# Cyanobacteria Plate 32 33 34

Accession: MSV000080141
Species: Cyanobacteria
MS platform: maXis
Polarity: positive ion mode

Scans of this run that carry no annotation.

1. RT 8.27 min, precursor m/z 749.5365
173.1252 (62), 175.1353 (74), 521.3117 (79), 747.3191 (74), 749.5384 (999)

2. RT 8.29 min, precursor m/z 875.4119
115.0726 (45), 135.0800 (177), 136.0839 (67), 173.0980 (73), 209.1148 (57), 253.1491 (49), 285.1484 (44), 286.1573 (88), 309.2014 (83), 325.1784 (209), 326.1812 (56), 457.2326 (83), 593.3492 (126), 861.5115 (175), 862.5074 (63), 862.5481 (77), 871.4709 (61), 872.4748 (101), 873.4584 (71), 875.4117 (999)

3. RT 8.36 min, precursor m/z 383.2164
116.0521 (272), 117.0510 (59), 172.1153 (934), 173.1192 (271), 191.1069 (65), 383.2150 (999)

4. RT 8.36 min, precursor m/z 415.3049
97.1013 (47), 141.0533 (375), 159.0670 (83), 177.0742 (94), 239.2339 (121), 313.2711 (739), 314.2764 (234), 397.2962 (999), 398.2987 (206), 399.3073 (67), 413.2714 (63), 413.3260 (401)

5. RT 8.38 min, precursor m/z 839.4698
135.0812 (52), 155.0711 (45), 549.3130 (35), 837.6010 (43), 839.4687 (999)

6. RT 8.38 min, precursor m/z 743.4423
116.0517 (197), 135.0821 (120), 172.1157 (436), 215.1656 (63), 383.2165 (999), 383.3152 (64), 384.2146 (214), 385.2139 (184), 501.3667 (56), 511.3750 (59), 599.3513 (250), 726.4182 (59), 741.5612 (60)

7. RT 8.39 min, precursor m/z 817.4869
119.0725 (77), 135.0802 (999), 136.0839 (221), 147.0796 (74), 161.0961 (78), 173.0960 (279), 191.1071 (185), 192.1059 (88), 209.1165 (83), 210.1155 (60), 253.1464 (105), 263.1629 (62), 265.1811 (409), 266.1833 (194), 309.2092 (130), 325.1785 (395), 326.1817 (233), 327.1909 (127), 328.1924 (62), 457.2383 (93), 458.2430 (80), 475.2473 (62), 549.3208 (429), 550.3289 (207), 593.3464 (644), 594.3506 (224), 729.3943 (61), 817.4843 (134)

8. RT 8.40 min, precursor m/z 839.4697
135.0795 (31), 173.0966 (18), 200.0839 (17), 291.1523 (16), 325.1790 (32), 326.1817 (13), 550.3231 (15), 818.4802 (22), 825.5013 (11), 836.5458 (10), 839.4697 (999)

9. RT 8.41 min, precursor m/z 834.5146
135.0795 (999), 145.1051 (85), 173.0976 (398), 175.1352 (167), 191.1022 (141), 209.1206 (118), 239.1032 (80), 253.1362 (155), 265.1805 (511), 266.1789 (88), 309.2065 (162), 325.1794 (434), 326.1855 (93), 355.7731 (146), 457.2290 (182), 475.2393 (79), 549.3223 (502), 550.3208 (174), 589.2806 (129), 593.3440 (361), 594.3465 (221), 817.4849 (342), 818.4910 (196), 832.3851 (86), 834.5028 (92)

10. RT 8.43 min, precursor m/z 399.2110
156.1363 (25), 296.2958 (19), 399.2104 (999)

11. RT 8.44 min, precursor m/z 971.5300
101.0585 (30), 107.0491 (162), 135.0805 (999), 136.0839 (161), 137.0863 (28), 147.0782 (37), 173.0957 (186), 189.0882 (28), 253.1423 (65), 267.1376 (76), 309.2054 (155), 325.1805 (223), 326.1824 (84), 399.2089 (41), 419.2206 (301), 420.2225 (88), 457.2367 (59), 593.3467 (275), 594.3488 (171), 595.3525 (35), 609.3227 (36), 610.3270 (29), 703.3606 (134), 704.3683 (113), 837.4457 (65), 877.4878 (48), 878.4922 (58), 971.5269 (101)

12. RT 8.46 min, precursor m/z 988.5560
107.0499 (82), 135.0798 (999), 136.0825 (187), 161.0965 (60), 173.0960 (108), 191.1052 (129), 233.1170 (64), 253.1461 (61), 267.1395 (114), 285.1406 (84), 309.2082 (172), 310.2073 (75), 325.1821 (357), 326.1814 (101), 327.1798 (92), 399.2057 (61), 419.2220 (254), 420.2211 (62), 457.2338 (146), 593.3445 (371), 609.3281 (61), 703.3594 (105), 704.3596 (131), 838.4668 (59), 878.4943 (85), 971.5341 (253), 972.5308 (144), 988.5580 (102)

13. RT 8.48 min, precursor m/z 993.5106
107.0486 (61), 135.0782 (169), 136.0851 (61), 227.0884 (33), 311.2143 (30), 325.1792 (102), 326.1821 (47), 399.2118 (63), 401.2089 (45), 419.2210 (41), 593.3507 (34), 594.3431 (33), 616.4543 (33), 617.3436 (94), 619.3790 (37), 703.3694 (45), 704.3600 (61), 972.5303 (35), 990.5654 (37), 993.5115 (999)

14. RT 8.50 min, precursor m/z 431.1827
152.0692 (38), 210.0930 (48), 229.1309 (38), 431.1826 (999)

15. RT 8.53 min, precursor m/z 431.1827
210.0884 (53), 311.1685 (64), 428.3462 (98), 431.1828 (999)

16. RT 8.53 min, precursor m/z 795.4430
135.0825 (86), 136.0861 (26), 173.0987 (25), 227.0835 (24), 265.1785 (58), 266.1815 (26), 325.1539 (36), 379.2541 (26), 549.3220 (31), 550.3198 (41), 551.3211 (32), 793.5544 (26), 795.4428 (999)

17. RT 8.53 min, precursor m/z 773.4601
107.0491 (51), 131.1057 (33), 135.0806 (907), 136.0840 (95), 147.0785 (51), 159.0841 (38), 161.0965 (71), 173.0962 (239), 174.1009 (33), 187.1110 (31), 189.0880 (44), 191.1045 (50), 192.1074 (33), 209.1187 (83), 210.1154 (29), 265.1794 (519), 266.1824 (93), 325.1802 (138), 326.1826 (53), 327.1905 (76), 328.1968 (29), 377.2255 (33), 399.2103 (226), 457.2513 (37), 549.3214 (999), 549.3962 (39), 550.3229 (416), 551.3267 (95)

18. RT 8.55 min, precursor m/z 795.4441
135.0819 (78), 265.1814 (63), 266.1887 (29), 326.1806 (42), 399.2050 (50), 549.3383 (29), 550.3268 (46), 551.3291 (56), 627.3561 (22), 665.3311 (26), 793.5668 (59), 795.4441 (999)

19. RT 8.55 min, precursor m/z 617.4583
135.0818 (53), 399.2139 (60), 400.2079 (59), 539.2382 (83), 540.2446 (71), 615.2729 (74), 617.4606 (999)

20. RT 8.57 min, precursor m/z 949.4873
135.0803 (497), 136.0821 (125), 136.1038 (68), 173.0978 (107), 209.1181 (37), 265.1823 (56), 266.1844 (80), 325.1801 (54), 326.1741 (48), 419.2280 (46), 420.2253 (115), 549.3129 (128), 550.3264 (71), 551.3325 (78), 559.2751 (73), 569.2950 (41), 703.3542 (99), 704.3641 (49), 947.4351 (69), 949.4883 (999)

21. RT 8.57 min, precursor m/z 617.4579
147.0774 (110), 349.1905 (54), 399.2104 (62), 477.9868 (106), 539.2377 (75), 539.9984 (104), 617.4603 (999)

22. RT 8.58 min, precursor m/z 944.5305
107.0507 (61), 135.0811 (999), 136.0837 (144), 173.0955 (80), 189.0884 (52), 209.1199 (36), 265.1797 (199), 265.2180 (52), 267.1368 (43), 285.1508 (65), 325.1822 (218), 326.1821 (60), 327.1900 (53), 419.2199 (156), 420.2224 (73), 539.2423 (39), 549.3223 (159), 550.3252 (71), 561.2754 (43), 609.3140 (51), 610.3303 (45), 703.3650 (166), 704.3684 (81), 833.4718 (37), 834.4672 (69), 928.5154 (36), 944.5164 (64)

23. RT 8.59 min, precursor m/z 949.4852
135.0799 (354), 136.0825 (56), 159.0756 (55), 191.1108 (58), 265.1770 (131), 285.1505 (131), 286.1461 (88), 325.1808 (113), 550.3198 (87), 703.3584 (141), 949.4874 (999)

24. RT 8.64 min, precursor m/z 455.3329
288.1374 (71), 381.3645 (50), 452.5253 (42), 455.3325 (999)

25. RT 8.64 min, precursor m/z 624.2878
415.9680 (113), 449.2288 (93), 455.9855 (114), 476.2409 (97), 477.2259 (118), 478.2330 (86), 485.2334 (190), 503.2320 (93), 515.2394 (114), 517.2188 (87), 521.2509 (147), 522.2515 (103), 531.2392 (369), 533.2472 (96), 540.0113 (162), 549.2440 (89), 550.2546 (437), 551.2644 (218), 552.2724 (95), 559.2328 (319), 560.2402 (139), 577.2471 (152), 605.2716 (361), 606.2780 (95), 621.3936 (107), 622.0285 (999), 622.3907 (109), 624.2879 (824)

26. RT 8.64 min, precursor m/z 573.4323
362.1891 (183), 363.1951 (62), 573.4330 (999)

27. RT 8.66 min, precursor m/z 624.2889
476.2217 (231), 477.2233 (166), 478.2349 (87), 485.2318 (143), 486.2315 (148), 487.2395 (98), 493.2245 (98), 503.2435 (135), 504.2466 (85), 515.2452 (225), 516.2435 (112), 521.2480 (117), 531.2379 (456), 532.2408 (218), 533.2537 (160), 540.0020 (123), 541.2245 (104), 549.2486 (218), 550.2556 (379), 551.2614 (275), 552.2670 (108), 559.2313 (356), 560.2374 (172), 605.2737 (222), 606.2779 (119), 621.3895 (86), 622.0261 (967), 624.2887 (999)

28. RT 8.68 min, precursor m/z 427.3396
109.1000 (61), 145.0995 (66), 163.0747 (70), 282.2204 (105), 311.2210 (77), 339.2159 (66), 409.3536 (48), 427.3390 (999)

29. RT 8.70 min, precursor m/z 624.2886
289.9430 (69), 331.1898 (54), 331.9559 (81), 351.9644 (97), 393.9693 (58), 413.9732 (65), 459.2207 (65), 475.9922 (105), 476.2216 (91), 477.9884 (160), 485.2265 (52), 486.1980 (102), 486.2421 (55), 515.2551 (90), 522.2674 (61), 531.2383 (103), 532.2386 (54), 533.2541 (62), 540.0085 (193), 550.2539 (72), 551.2595 (57), 552.2692 (67), 558.0211 (121), 559.2330 (99), 605.2780 (73), 622.0285 (999), 622.3846 (52), 624.2866 (487)

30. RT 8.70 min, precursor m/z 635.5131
301.2143 (73), 333.1962 (87), 361.2435 (57), 632.1451 (151), 633.1508 (60), 633.2786 (110), 633.3379 (58), 633.3802 (83), 633.5035 (76), 635.5121 (999)

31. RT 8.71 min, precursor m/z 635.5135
133.0625 (67), 141.0679 (66), 253.0818 (62), 301.2094 (52), 551.2570 (57), 552.2780 (38), 575.2747 (56), 632.1407 (72), 633.1511 (55), 633.2838 (54), 633.4095 (117), 633.4475 (50), 633.4943 (69), 635.5164 (999)

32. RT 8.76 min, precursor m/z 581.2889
107.0494 (246), 121.0634 (92), 132.0636 (58), 135.0807 (484), 147.0800 (377), 161.0965 (75), 163.0755 (105), 173.0974 (239), 185.0925 (63), 191.1082 (218), 195.0823 (99), 265.1789 (88), 285.1450 (77), 297.1493 (208), 298.1513 (89), 301.2036 (53), 325.1789 (409), 326.1784 (138), 493.2359 (64), 507.2017 (67), 579.3502 (68), 581.2889 (999)

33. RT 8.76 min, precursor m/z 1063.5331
135.0812 (539), 136.0834 (56), 173.0964 (181), 175.1317 (39), 191.1092 (41), 227.0831 (999), 228.0849 (160), 229.0805 (225), 230.0835 (68), 253.1398 (40), 309.2048 (242), 310.2066 (53), 325.1797 (331), 326.1826 (73), 419.2232 (46), 457.2397 (103), 511.2209 (230), 512.2273 (112), 513.2239 (73), 593.3479 (324), 594.3508 (100), 609.3264 (42), 795.3626 (113), 797.3588 (115), 798.3663 (60), 877.4851 (85), 878.4877 (60), 1063.5287 (72)

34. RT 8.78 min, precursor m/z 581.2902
103.0534 (28), 105.0697 (25), 107.0491 (140), 121.0643 (53), 131.0478 (26), 133.0639 (80), 134.0687 (27), 135.0808 (999), 136.0829 (128), 144.0547 (26), 145.0655 (41), 147.0806 (193), 149.0571 (27), 159.0794 (53), 161.0968 (39), 163.0745 (121), 173.0963 (191), 185.0946 (47), 189.0917 (46), 191.1065 (99), 203.1044 (41), 285.1502 (47), 297.1485 (167), 298.1503 (83), 325.1798 (301), 326.1843 (55), 327.1880 (31), 581.2900 (736)

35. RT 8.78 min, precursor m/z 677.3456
133.0706 (28), 135.0815 (41), 136.0822 (35), 147.0804 (40), 165.1118 (27), 285.1462 (24), 326.1879 (27), 582.2905 (33), 583.2922 (85), 584.2952 (76), 674.3962 (44), 675.3266 (34), 675.3636 (43), 675.4116 (27), 675.5042 (51), 677.3451 (999)

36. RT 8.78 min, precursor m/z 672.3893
105.0731 (46), 107.0490 (74), 119.0511 (47), 133.0665 (54), 135.0805 (650), 136.0819 (53), 147.0818 (162), 159.0812 (63), 161.0970 (55), 163.0766 (67), 173.0967 (183), 191.1055 (93), 281.1524 (45), 285.1478 (52), 297.1471 (208), 298.1513 (72), 311.1649 (43), 325.1788 (228), 326.1771 (70), 431.2216 (41), 581.2908 (999), 582.2947 (330), 582.3662 (46), 583.2931 (90), 598.3179 (55), 599.3172 (47), 670.5344 (46), 672.3858 (204)

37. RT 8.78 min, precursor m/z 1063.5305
135.0800 (810), 136.0840 (114), 173.0937 (284), 175.1317 (63), 191.1076 (98), 209.1162 (65), 227.0832 (999), 228.0899 (147), 229.0793 (255), 230.0850 (79), 233.1159 (104), 309.2032 (186), 325.1792 (382), 326.1798 (138), 411.2503 (100), 457.2335 (122), 511.2231 (252), 512.2344 (133), 513.2240 (88), 593.3451 (233), 594.3511 (101), 677.3463 (69), 795.3690 (175), 796.3619 (82), 797.3723 (85), 877.4895 (63), 878.4899 (87), 1063.5402 (126)

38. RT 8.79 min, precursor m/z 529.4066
227.0823 (71), 229.1163 (60), 305.1649 (98), 461.3033 (52), 505.2639 (54), 510.4134 (81), 515.2462 (67), 526.3748 (90), 527.3824 (84), 529.4061 (999)

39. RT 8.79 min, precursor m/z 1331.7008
677.3447 (999), 678.3478 (433), 679.3531 (116)

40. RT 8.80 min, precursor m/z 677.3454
135.0818 (59), 269.2279 (23), 325.1811 (33), 326.1876 (20), 582.2906 (42), 583.2946 (113), 675.4057 (26), 675.4944 (22), 677.3434 (999)

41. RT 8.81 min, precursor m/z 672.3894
107.0502 (99), 121.0635 (34), 133.0642 (111), 135.0798 (684), 136.0838 (119), 137.0914 (64), 147.0810 (188), 149.0588 (35), 159.0814 (48), 161.0942 (47), 163.0734 (51), 173.0941 (199), 174.0948 (33), 175.1061 (45), 191.1084 (99), 192.1067 (46), 285.1484 (56), 297.1453 (221), 325.1779 (190), 326.1816 (142), 431.2227 (45), 581.2889 (999), 582.2935 (440), 583.2981 (104), 598.3201 (89), 639.4298 (33), 669.4344 (33), 672.3854 (264)

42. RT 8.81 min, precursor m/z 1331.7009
677.3453 (999), 678.3464 (449), 679.3526 (163), 680.3548 (46), 1331.6835 (21)

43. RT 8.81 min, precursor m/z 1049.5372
133.0679 (34), 135.0803 (87), 149.1350 (33), 173.0986 (114), 174.0986 (57), 191.1067 (169), 192.1099 (37), 309.2043 (53), 325.1814 (88), 326.1818 (34), 399.2081 (187), 457.2359 (35), 475.2434 (34), 489.3198 (33), 494.2559 (35), 593.3399 (77), 1045.5861 (65), 1046.5862 (48), 1046.6458 (50), 1049.5417 (999)

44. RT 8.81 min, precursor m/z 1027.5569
107.0522 (68), 135.0800 (515), 159.0796 (46), 173.0965 (367), 174.1025 (52), 191.1069 (999), 192.1085 (168), 251.1629 (86), 253.1428 (78), 305.1538 (56), 309.2058 (238), 325.1819 (413), 326.1816 (132), 327.1957 (64), 457.2343 (99), 458.2426 (85), 475.2472 (318), 476.2523 (107), 593.3462 (327), 594.3541 (96), 677.3456 (49), 741.3722 (52), 743.3790 (49), 759.3885 (161), 760.3936 (58), 761.3971 (47), 1009.5422 (49), 1027.5555 (95)

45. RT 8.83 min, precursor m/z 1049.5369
135.0782 (158), 173.0974 (69), 191.1044 (156), 192.1139 (80), 209.1185 (59), 253.1454 (41), 309.2025 (62), 325.1807 (58), 326.1763 (63), 399.2109 (67), 475.2381 (66), 476.2445 (91), 493.2522 (49), 523.3217 (93), 759.3983 (51), 1046.5852 (105), 1047.6770 (61), 1049.5387 (999)

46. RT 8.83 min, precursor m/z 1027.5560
107.0471 (55), 135.0798 (384), 136.0845 (80), 173.0950 (227), 191.1068 (999), 192.1131 (121), 193.1123 (38), 209.1188 (40), 251.1654 (70), 309.2038 (73), 325.1783 (245), 326.1805 (75), 457.2343 (43), 475.2507 (208), 476.2533 (67), 493.2624 (43), 535.3051 (40), 537.2791 (39), 593.3466 (194), 594.3477 (83), 595.3559 (41), 609.3332 (41), 741.3753 (61), 759.3895 (138), 760.3901 (40), 819.4422 (48), 878.4942 (39), 1027.5546 (49)

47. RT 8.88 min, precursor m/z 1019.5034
107.0466 (72), 135.0806 (740), 136.0857 (67), 173.0949 (185), 174.1006 (76), 191.1082 (74), 209.1168 (57), 227.0845 (999), 228.0896 (141), 229.0793 (374), 265.1797 (346), 267.1354 (45), 325.1812 (245), 325.2348 (67), 326.1866 (80), 511.2250 (308), 512.2319 (132), 513.2200 (91), 523.2411 (43), 549.3192 (467), 550.3224 (145), 551.3281 (69), 795.3632 (214), 796.3672 (152), 797.3619 (120), 833.4576 (130), 834.4590 (104), 1017.5690 (45)

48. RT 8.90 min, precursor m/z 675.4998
399.2010 (61), 431.2776 (82), 555.3200 (46), 581.2820 (100), 582.2903 (55), 583.3078 (44), 672.5472 (63), 675.5029 (999)

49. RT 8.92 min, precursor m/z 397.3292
116.0527 (103), 172.1151 (313), 174.9917 (59), 296.2964 (40), 336.2690 (58), 397.3288 (999)

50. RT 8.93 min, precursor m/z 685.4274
149.0597 (97), 175.1118 (69), 269.1135 (75), 377.2314 (41), 400.1858 (45), 414.2228 (35), 682.4154 (41), 685.4298 (999)

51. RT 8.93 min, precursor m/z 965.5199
135.0805 (273), 145.0704 (49), 158.0707 (80), 173.0964 (999), 174.1006 (62), 209.1141 (48), 265.1787 (248), 325.1798 (181), 326.1806 (121), 397.2156 (52), 397.3278 (68), 419.2183 (62), 457.2372 (90), 458.2468 (72), 549.3188 (261), 570.2977 (66), 687.2454 (58), 741.3748 (155), 742.3699 (124), 743.3811 (74), 833.4565 (51), 834.4492 (64), 961.5670 (50)
